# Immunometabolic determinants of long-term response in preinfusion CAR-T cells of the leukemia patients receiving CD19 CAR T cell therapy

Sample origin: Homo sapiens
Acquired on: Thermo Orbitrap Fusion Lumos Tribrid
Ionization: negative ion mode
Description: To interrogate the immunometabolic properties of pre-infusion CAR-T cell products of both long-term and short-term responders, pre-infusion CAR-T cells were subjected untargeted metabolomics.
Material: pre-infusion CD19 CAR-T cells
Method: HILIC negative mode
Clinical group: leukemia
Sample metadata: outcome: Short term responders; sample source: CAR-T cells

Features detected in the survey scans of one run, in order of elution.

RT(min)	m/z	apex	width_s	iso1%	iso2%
7.52	358.892	9.7e4	22	-	-
7.52	312.823	3.9e4	49	-	-
7.52	89.814	3.7e4	11	-	-
7.54	141.012	5.6e4	8	-	-
7.54	128.035	1.8e5	18	-	-
7.54	141.024	7.9e4	2	-	-
7.55	116.929	1.9e5	5	-	-
7.55	336.910	1.9e5	28	15	10
7.55	175.025	1.5e5	3	-	-
7.55	91.030	1.3e5	3	-	-
7.55	360.946	5.2e4	24	-	-
7.55	496.835	4.1e4	24	-	-
7.55	200.987	3.1e4	3	-	-
7.57	255.961	4.1e4	30	-	-
7.57	202.116	3.3e4	9	-	-
7.58	103.004	1.4e5	10	-	-
7.58	202.050	4.7e4	4	-	-
7.59	129.056	1.7e5	11	-	-
7.59	91.030	1.3e5	2	-	-
7.61	202.042	5.6e4	7	-	-
7.61	498.890	3.0e4	24	-	-
7.62	130.051	1.8e5	8	-	-
7.62	202.058	1.5e5	5	-	-
7.62	414.887	1.0e5	28	-	-
7.62	88.040	7.9e4	10	-	-
7.62	212.054	6.7e4	10	-	-
7.62	496.890	3.9e4	24	-	-
7.62	355.978	3.7e4	27	-	-
7.63	73.029	2.7e5	16	-	-
7.63	257.028	1.4e5	3	-	-
7.63	133.014	1.1e5	2	-	-
7.63	175.025	8.6e4	3	-	-
7.63	99.009	8.2e4	4	-	-
7.63	139.001	6.9e4	2	-	-
7.63	279.010	5.9e4	3	-	-
7.64	213.149	5.1e4	106	-	-
7.65	129.056	1.7e5	15	-	-
7.65	91.030	1.2e5	6	-	-
7.66	250.981	1.7e5	32	-	-
7.66	236.953	6.0e4	28	-	-
